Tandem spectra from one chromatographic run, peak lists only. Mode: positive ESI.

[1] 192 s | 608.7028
80.0500	77
89.0553	503
102.0636	171
124.0772	256
133.0834	999
134.0878	95
144.0743	90
146.0914	220
155.0982	267
166.0873	88
168.1070	56
177.1110	677
178.1165	74
190.1198	63
199.1264	375
210.1151	99
219.1255	84
221.1382	351
243.1519	87
254.1391	56
265.1631	57
309.1902	66

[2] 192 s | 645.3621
87.0396	68
89.0553	363
102.0616	50
124.0779	140
131.0680	53
133.0833	578
144.0744	152
146.0916	109
155.0980	127
166.0886	214
168.1044	101
177.1106	466
188.1022	166
199.1241	131
210.1164	132
221.1368	226
232.1299	123
243.1510	87
254.1439	156
643.3524	200
643.6932	271
645.3609	999

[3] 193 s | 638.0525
80.0492	66
87.0401	131
89.0558	562
102.0641	218
124.0774	235
131.0675	78
133.0836	999
144.0755	99
146.0919	168
155.0974	334
166.0890	70
168.1058	155
175.0942	61
177.1108	703
188.1031	95
190.1200	88
199.1247	331
210.1168	90
221.1388	395
232.1289	74
243.1510	96
265.1637	119

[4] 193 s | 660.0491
80.0512	98
87.0401	138
89.0554	585
102.0651	112
124.0784	166
133.0829	999
144.0749	326
146.0907	135
155.0973	189
166.0884	370
168.1072	161
177.1115	662
188.1019	320
199.1245	191
210.1146	247
221.1384	326
232.1271	208
243.1517	115
254.1442	208
276.1553	139
658.0314	457
658.3702	314

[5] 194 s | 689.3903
87.0408	72
89.0557	239
124.0790	54
133.0834	410
144.0744	71
155.0984	74
166.0866	162
168.1053	54
175.0951	85
177.1114	343
188.1014	209
199.1241	101
210.1146	118
221.1378	142
232.1295	111
243.1514	88
254.1422	82
265.1659	68
301.8444	53
687.3792	220
687.7313	253
689.3862	999

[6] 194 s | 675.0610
89.0561	787
102.0649	155
124.0783	193
133.0839	999
144.0747	439
166.0882	611
177.1105	664
188.1018	503
199.1260	217
210.1148	176
221.1385	347
232.1294	281
254.1426	328
276.1540	225
335.1881	175
337.1041	205
351.2144	141
365.1420	144
667.3824	163
672.7092	486
673.0468	750
673.3881	426

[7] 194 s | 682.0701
80.0500	70
87.0397	200
89.0551	611
102.0639	130
124.0775	280
133.0834	999
144.0742	90
146.0917	127
155.0985	267
164.1023	72
166.0873	220
168.1058	120
175.0965	84
177.1110	783
199.1243	336
210.1151	114
221.1386	423
243.1493	125
254.1419	72
265.1644	188
287.1775	74
365.1377	106

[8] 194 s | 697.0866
87.0397	189
89.0558	593
102.0648	152
117.0887	172
124.0787	161
133.0829	999
134.0877	137
146.0916	298
155.0976	376
166.0886	169
168.1052	124
177.1115	882
188.1033	235
190.1174	115
199.1233	337
221.1372	549
232.1293	170
243.1532	237
254.1429	129
265.1631	249
309.1859	136
695.4009	120

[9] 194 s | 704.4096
89.0562	620
117.0898	179
124.0762	248
133.0839	999
144.0754	234
146.0906	156
166.0890	651
177.1096	908
188.1015	464
199.1217	289
210.1161	467
221.1383	634
232.1275	288
243.1518	175
254.1434	284
265.1668	178
276.1555	161
298.1689	169
697.0687	220
702.0591	284
702.4006	959
702.7396	541

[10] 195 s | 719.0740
89.0560	226
124.0784	44
133.0843	275
144.0732	76
166.0882	126
168.1061	41
175.0985	42
177.1107	201
188.1036	124
199.1248	76
210.1168	61
221.1388	93
232.1292	80
243.1505	102
254.1438	67
351.2118	86
711.4046	42
711.7514	47
716.7302	138
717.0806	178
717.4194	231
719.0716	999

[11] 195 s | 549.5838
80.0491	151
87.0397	158
89.0550	600
102.0644	342
124.0782	599
133.0839	999
144.0738	354
146.0926	238
155.0970	267
166.0872	457
177.1120	552
188.1010	150
199.1218	164
210.1167	171
221.1382	157
232.1296	162
235.7927	105
243.1541	111
265.1435	115
337.1050	458
547.2584	120
547.2917	149

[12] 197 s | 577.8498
80.0490	116
87.0403	266
89.0549	766
102.0645	334
111.0707	144
117.0901	146
124.0786	643
125.0924	116
133.0842	999
146.0926	329
155.0979	208
177.1103	787
188.1012	156
199.1213	284
221.1369	334
243.1510	119
267.1563	121
335.1809	247
349.1992	183
365.1377	128
575.3150	315
576.3069	116

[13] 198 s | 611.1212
87.0401	211
89.0560	779
102.0646	290
124.0781	481
133.0840	999
144.0755	150
146.0934	189
155.0986	350
166.0882	179
168.1058	165
177.1120	445
188.1030	132
191.0695	117
199.1281	211
210.1128	108
221.1359	329
243.1521	125
265.1637	136
355.1216	228
385.1303	147
417.1575	142
609.3283	490

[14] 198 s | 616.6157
80.0503	219
89.0556	694
102.0630	560
124.0786	311
133.0833	999
134.0845	188
144.0750	547
146.0922	302
155.0970	394
177.1099	911
188.0991	423
191.0699	188
210.1160	244
232.1272	302
243.1512	197
265.1664	200
331.9562	219
393.9707	202
475.9966	184
540.0117	560
558.0163	300
613.3607	188

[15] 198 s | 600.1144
80.0502	149
87.0377	173
89.0560	507
102.0624	254
124.0779	576
131.0653	98
133.0833	999
144.0779	108
146.0912	390
155.0993	248
166.0889	139
168.1049	230
177.1111	584
178.1141	140
190.1155	120
191.0697	158
199.1239	112
221.1385	221
254.1445	193
597.3585	489
598.3133	150
598.3596	282

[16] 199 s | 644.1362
80.0519	183
87.0391	107
89.0546	380
102.0643	205
124.0762	156
133.0836	999
146.0923	372
155.0971	174
166.0890	181
168.1048	168
177.1102	622
181.0490	133
188.1034	127
199.1240	208
210.1178	92
221.1384	310
232.1265	116
254.1479	91
265.1658	94
335.1844	91
417.1573	237
418.1650	136

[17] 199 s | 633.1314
87.0406	250
89.0566	834
124.0809	270
133.0840	999
146.0912	283
155.1029	363
166.0856	303
168.1055	526
175.0942	171
177.1082	798
188.1037	289
199.1253	410
210.1166	297
221.1400	303
243.1521	184
254.1453	209
261.1126	165
337.1029	173
391.2155	176
393.2238	176
630.1182	239
631.3384	344

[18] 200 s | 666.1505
87.0397	259
89.0555	999
102.0625	269
124.0773	332
133.0836	948
144.0777	128
146.0930	325
155.0959	424
168.1039	221
177.1116	819
188.1037	177
190.1176	167
199.1258	393
210.1184	157
221.1373	346
243.1492	169
265.1623	432
291.1601	116
309.2041	107
335.1855	151
415.2476	104
663.3331	203

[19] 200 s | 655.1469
80.0509	139
89.0561	312
124.0775	173
133.0836	999
146.0927	258
155.0984	275
166.0858	154
175.0966	90
177.1120	447
199.1244	149
210.1185	255
219.1027	88
221.1383	211
265.1652	241
337.1021	255
338.1102	204
614.3375	104
651.3416	114
652.2416	92
652.3707	196
653.3399	246
653.3915	324

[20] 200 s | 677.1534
87.0405	269
89.0550	723
124.0774	267
133.0839	999
146.0924	152
155.0955	263
166.0880	139
168.1056	185
177.1116	778
178.1143	121
188.1006	175
199.1242	403
210.1111	161
221.1357	439
243.1502	264
254.1447	131
265.1644	211
335.1854	181
337.1010	188
365.1372	454
675.3081	124
675.3651	261

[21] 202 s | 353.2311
99.0394	21
125.0984	27
133.1035	13
140.9784	15
141.0895	20
150.1357	15
163.0643	13
165.1266	32
167.1053	15
182.1527	17
183.0983	14
211.0927	16
223.1360	22
244.1012	31
263.1375	16
293.1704	25
315.1880	17
333.2056	23
334.2200	20
337.1928	19
351.2127	132
353.2304	999

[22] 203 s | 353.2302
125.0926	13
151.0765	14
183.0996	13
191.1050	13
195.1006	20
203.1034	14
205.1249	15
209.1090	20
233.1188	12
237.1664	14
242.1182	15
255.0761	15
261.1061	14
288.2037	15
293.1720	17
315.1943	16
320.1921	12
333.2014	47
334.2159	14
351.2119	116
351.2486	17
353.2302	999

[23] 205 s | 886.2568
102.0678	68
124.0758	109
133.0837	389
144.0749	114
146.0893	191
166.0877	118
168.1091	74
175.0894	119
177.1104	422
190.1161	142
210.1185	78
221.1355	91
243.1494	103
254.1408	124
265.1631	159
327.2134	80
664.2120	90
763.8578	72
877.5012	77
882.4496	83
884.0186	85
886.2520	999

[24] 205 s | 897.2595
87.0392	105
89.0547	196
117.0879	193
124.0749	78
133.0823	619
144.0716	148
146.0900	187
166.0894	99
177.1098	305
188.1003	70
190.1229	88
210.1133	98
221.1413	127
229.1398	67
243.1493	92
265.1648	147
399.2438	78
643.9644	92
895.0362	77
895.2927	105
895.5304	95
897.2551	999

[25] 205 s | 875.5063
89.0574	242
124.0782	182
125.0582	154
133.0828	487
144.0773	154
155.0944	199
168.1045	208
177.1078	729
188.1089	182
191.7682	159
199.1305	222
221.1154	162
221.1336	225
232.1253	211
243.1523	174
265.1632	270
327.2101	174
435.2272	157
499.3132	157
873.7564	165
874.0039	489
875.4966	999

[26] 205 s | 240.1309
105.0298	214
117.0879	101
163.0736	999
164.0777	76

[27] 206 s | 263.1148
261.1099	999
263.1150	287

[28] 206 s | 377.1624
197.0791	74
206.0892	49
258.1003	999
259.1054	61
295.0812	44
313.0949	44
375.1727	41

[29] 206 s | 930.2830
124.0764	107
133.0855	477
134.0846	67
155.1010	66
168.1040	122
179.0982	75
199.1231	67
219.1168	148
243.1685	72
265.1657	139
297.1111	70
309.1925	120
353.2135	69
415.2319	100
455.2237	136
463.2772	102
471.1863	106
497.2369	76
501.2301	83
645.9109	73
846.0359	83
930.2799	999

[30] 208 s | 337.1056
83.0835	17
139.0760	16
163.1069	18
165.0502	29
179.1078	17
191.1044	22
209.1182	17
225.0912	17
228.1047	17
236.0970	22
239.0885	17
253.1831	23
254.1115	16
258.1251	18
263.1352	15
285.9990	18
312.7816	16
319.1031	17
335.1292	20
335.1846	101
335.2221	126
337.1056	999

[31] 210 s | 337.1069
99.0843	17
107.0481	13
119.0839	15
123.1142	13
159.0455	15
165.0868	16
171.1370	13
176.0566	18
185.0440	14
188.1033	14
197.0973	18
211.0938	19
228.1063	14
233.1014	18
249.1111	15
261.1865	18
278.1400	16
297.0939	18
319.2142	14
335.1819	119
335.2267	35
337.1043	999

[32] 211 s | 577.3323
87.0411	105
89.0566	119
102.0659	79
124.0814	76
133.0845	162
146.0918	75
166.0895	96
177.1136	191
221.1377	107
261.1089	235
265.1387	63
267.1556	124
279.1543	63
337.1067	349
337.2007	83
338.1060	143
363.1989	68
379.2059	63
560.3120	72
574.3046	89
575.3182	415
577.3347	999

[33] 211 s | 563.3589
102.0747	41
124.0806	84
125.0566	51
133.0874	43
177.1062	51
209.1229	55
223.0957	49
233.0860	39
261.1082	75
306.1779	45
309.1650	46
325.1752	47
337.1007	133
351.2222	42
387.2431	47
505.3094	50
545.3176	64
547.3261	47
560.3343	95
561.2518	83
561.3397	414
563.3556	999

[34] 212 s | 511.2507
151.1124	52
153.0885	38
201.1292	44
211.1329	44
221.1155	50
227.1271	46
267.1527	47
267.1941	41
269.1591	38
275.1986	44
315.1926	47
455.3116	57
457.2576	50
477.3258	38
479.3116	41
491.3176	53
508.2591	57
508.2938	63
509.2442	155
509.2664	212
509.3062	243
511.2520	999

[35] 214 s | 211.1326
85.0271	65
93.0632	63
105.0326	305
123.0767	75
131.0838	75
137.0567	50
147.1143	121
149.0572	999
151.0797	50
153.0891	83
157.0985	67
165.1333	87
175.1087	353
175.1410	129
177.0068	50
178.0887	59
192.0958	55
193.0857	57
193.1207	664
193.1478	55
195.1385	93
211.1347	820

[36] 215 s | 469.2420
93.0630	65
133.1019	73
135.1129	73
163.1076	63
175.1037	60
185.0847	107
187.1084	63
189.1132	75
195.0988	110
225.1135	122
227.1240	86
249.1505	80
261.1115	105
281.1718	65
299.7566	63
308.1593	62
387.2056	87
401.2025	66
451.3192	76
466.2451	133
467.2678	559
469.2400	999

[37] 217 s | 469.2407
145.1002	26
153.0921	26
165.0909	45
185.1151	23
189.1113	28
223.1353	23
225.1125	41
227.1397	51
233.0794	30
261.1078	35
265.1476	28
307.1885	33
312.2020	23
313.2084	34
431.2816	24
435.2763	29
451.2383	37
451.2654	26
453.3098	27
466.2486	60
467.2654	249
469.2401	999

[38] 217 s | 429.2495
125.0944	300
127.1108	143
139.1096	219
189.1094	236
203.1259	104
227.1345	121
241.1796	143
253.1507	160
271.1588	115
360.2607	126
376.2878	107
391.1972	132
393.2515	112
395.2430	104
411.2337	194
411.2769	107
413.2546	225
415.2599	112
418.2371	107
427.1711	168
427.2699	123
429.2489	999

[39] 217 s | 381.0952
99.0445	70
111.0773	81
123.0393	103
124.0912	79
125.0971	88
127.1074	77
135.0778	70
193.1173	79
208.1376	81
219.1654	72
223.0966	83
227.1468	66
233.0818	430
234.0748	66
251.1643	61
343.0375	59
343.2465	61
363.3322	68
365.2220	125
379.1503	114
379.2090	439
381.0941	999

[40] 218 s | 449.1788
109.0945	26
133.0658	48
193.1203	23
227.1262	26
241.1362	34
242.1447	36
245.1416	50
249.1462	27
255.1425	24
259.1528	52
260.1575	31
284.1486	22
349.1988	31
351.2162	50
411.2408	63
412.2393	27
429.2491	229
430.2594	43
446.2171	32
447.2359	261
447.2699	153
449.1785	999

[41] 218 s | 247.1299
115.1068	115
117.0907	102
119.0816	119
121.0595	88
127.1003	88
144.9475	88
159.0780	141
164.1449	93
173.1471	119
188.1013	97
191.0904	106
194.1442	97
198.0112	128
202.1334	102
213.1083	110
215.0248	97
227.1122	155
231.0593	88
231.1357	133
237.1064	221
238.0998	128
247.1307	999

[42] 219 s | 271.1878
107.0818	39
113.0589	32
125.0694	43
133.0982	32
135.1222	49
167.1381	40
177.0557	36
187.0940	33
189.1290	33
215.0803	83
216.1938	39
222.1330	50
229.0916	37
231.0548	36
234.1950	37
245.0741	32
251.2053	62
252.2060	57
255.1628	149
261.1338	46
269.2159	42
271.1900	999

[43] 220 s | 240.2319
81.0629	33
105.0300	79
117.0938	39
123.0788	32
125.0942	111
137.0921	42
149.0971	46
163.0737	484
163.1084	48
163.1524	33
164.0805	55
181.1072	33
183.1750	64
191.0821	38
197.0943	42
199.0570	44
206.1043	42
218.1009	38
223.1300	69
226.0470	32
237.1182	58
240.2311	999

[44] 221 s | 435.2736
115.0758	12
123.0355	13
191.1076	12
207.1304	12
209.1150	11
215.0498	12
223.1333	14
229.1381	12
233.1163	17
235.1749	13
243.0671	13
245.1212	11
245.1687	12
251.1660	11
319.1877	14
369.1837	14
377.2274	14
399.2355	16
415.2409	21
415.2693	24
433.2539	194
435.2713	999

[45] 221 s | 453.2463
119.0816	39
125.0925	66
147.1128	38
181.1210	58
183.0989	59
209.1143	77
223.1381	62
227.1269	86
239.0834	39
250.1529	60
265.1459	73
277.2157	43
281.1288	65
319.1859	45
415.2341	46
435.2368	42
436.2691	40
450.2476	69
451.1916	87
451.2263	165
451.2657	701
453.2483	999

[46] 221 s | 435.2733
124.0350	11
147.0715	10
155.0838	12
183.0972	12
184.0799	12
207.1529	12
209.1242	12
269.1624	10
275.1653	15
293.1713	19
301.1750	13
319.1813	16
322.1047	13
335.1791	12
349.1509	15
379.2213	12
393.0511	11
399.2428	16
417.2550	15
433.2552	238
435.2713	999

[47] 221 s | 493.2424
151.1090	61
153.1271	64
167.1033	61
175.1095	69
183.1005	108
199.0876	55
227.1249	77
249.1113	76
287.2016	55
299.1414	55
314.1343	57
328.1380	61
331.2325	52
391.2128	57
394.6920	52
403.3402	59
459.2758	70
474.2970	57
490.3500	102
491.2600	529
491.2971	470
493.2409	999

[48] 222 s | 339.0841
254.0164	99
337.1053	999
337.2003	165
339.0836	112

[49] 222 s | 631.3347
125.0923	586
189.0863	477
227.1321	770
243.1224	477
317.1702	522
317.1913	486
329.2771	578
349.1932	724
365.1374	532
381.1815	532
387.2335	559
401.2173	586
487.2428	550
577.3129	880
579.3134	568
597.3356	697
615.3328	586
616.3406	486
627.8469	522
628.3456	999
629.2411	586
629.3494	559

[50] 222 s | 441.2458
89.0539	47
99.0416	65
111.0394	47
125.0945	87
139.0731	46
152.1127	49
169.0806	46
183.0998	108
205.0610	47
207.1411	52
227.1328	83
247.1576	55
263.0901	43
267.2104	52
275.1371	58
287.1233	47
294.1186	63
409.2236	43
421.2850	53
439.2312	999
439.3244	51
441.2425	246

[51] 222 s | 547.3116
171.1005	161
189.1133	209
213.1097	442
227.1263	418
231.1247	364
245.1383	165
335.1806	177
337.1065	501
341.1930	225
355.2124	734
359.2068	470
369.1954	157
373.2214	750
374.2243	215
387.2065	290
387.2407	223
401.2152	412
402.2251	213
511.2835	456
529.3028	740
531.3043	167
545.3398	999

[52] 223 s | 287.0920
85.0590	148
86.0655	81
95.0822	122
113.0526	78
113.0897	109
128.1049	96
147.0426	114
156.1037	86
165.1300	88
167.1429	73
170.1148	107
177.0930	91
193.1399	88
195.0677	73
203.0316	999
204.0325	247
205.0303	88
217.0817	78
225.1156	70
267.1617	86
270.1395	83
287.0902	942

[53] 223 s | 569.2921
109.0616	31
143.1053	46
153.0886	33
171.1051	31
189.1147	36
209.1179	33
209.1571	34
243.1576	31
245.1409	54
251.1224	40
267.1524	33
395.2046	39
409.2195	40
531.2888	32
533.3512	38
549.3051	40
553.3373	35
566.3085	36
566.3807	275
567.2767	90
567.3174	278
569.2936	999

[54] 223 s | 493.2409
127.1094	13
137.0946	13
151.1072	13
169.1194	16
209.1208	13
211.1316	19
249.1068	17
249.1486	13
267.1530	13
285.1794	13
367.1785	15
473.2699	16
473.3250	14
477.2872	18
479.3105	13
490.2455	18
490.2888	27
491.2126	17
491.2592	121
491.2944	83
491.3635	17
493.2419	999

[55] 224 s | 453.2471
123.0767	21
125.0560	17
127.1079	20
139.0697	21
151.1155	18
189.1241	23
195.1540	18
203.1016	32
227.1238	40
245.1383	19
247.1726	23
255.1117	19
277.1414	18
291.1525	23
313.1401	18
335.1857	25
435.2460	24
435.2706	34
437.2863	23
450.2766	38
451.2684	390
453.2458	999

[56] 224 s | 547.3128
189.1127	561
227.1243	727
231.1254	289
245.1387	880
261.1100	293
335.1740	523
337.1045	999
338.1099	413
341.1989	383
359.2081	757
369.2301	468
373.2249	344
387.2130	544
387.2434	859
388.2383	413
401.2122	340
415.2364	310
511.2874	893
529.2936	502
530.3151	400
545.2759	953
545.3295	974

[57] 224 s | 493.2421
123.0417	50
125.0932	36
127.1056	34
133.0953	33
137.0906	35
143.1034	70
167.1072	36
191.1427	59
209.1197	42
221.1547	33
245.1435	39
269.1383	39
307.1570	47
423.1972	32
456.2905	32
458.2609	36
477.2792	46
477.3331	44
490.2831	152
491.2570	299
491.2954	274
493.2430	999

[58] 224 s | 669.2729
127.0725	39
133.0841	39
171.1349	55
209.1171	32
227.1415	42
309.1613	36
337.1057	264
337.1967	61
338.1096	78
353.1013	259
353.2001	35
365.1335	33
429.1885	36
549.2287	102
550.2393	42
609.2540	149
611.2615	48
665.4236	32
666.3715	119
666.4556	37
667.3375	176
669.2720	999

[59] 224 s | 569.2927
101.0549	92
125.0912	80
165.0878	74
179.1105	75
227.1262	99
233.1521	71
245.1439	74
251.1244	167
259.1625	72
299.1239	101
333.2036	84
365.2457	71
415.2300	96
477.2526	108
499.3081	80
535.3218	102
553.3312	77
565.3674	75
566.3714	739
567.3149	573
567.3766	369
569.2943	999

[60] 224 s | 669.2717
125.0936	37
133.0854	45
171.1342	161
189.1089	45
331.1516	37
335.2133	54
337.1056	201
337.1937	107
339.1774	49
353.1010	299
354.0968	41
549.2376	60
609.2550	213
610.2557	77
616.7410	38
649.3858	45
663.3820	50
665.4286	54
666.3708	70
666.4263	43
667.3392	304
669.2735	999

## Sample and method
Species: Homo sapiens
Acquired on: maXis
Run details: material: skin; clinical group: healthy
Data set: DrugMetabolism
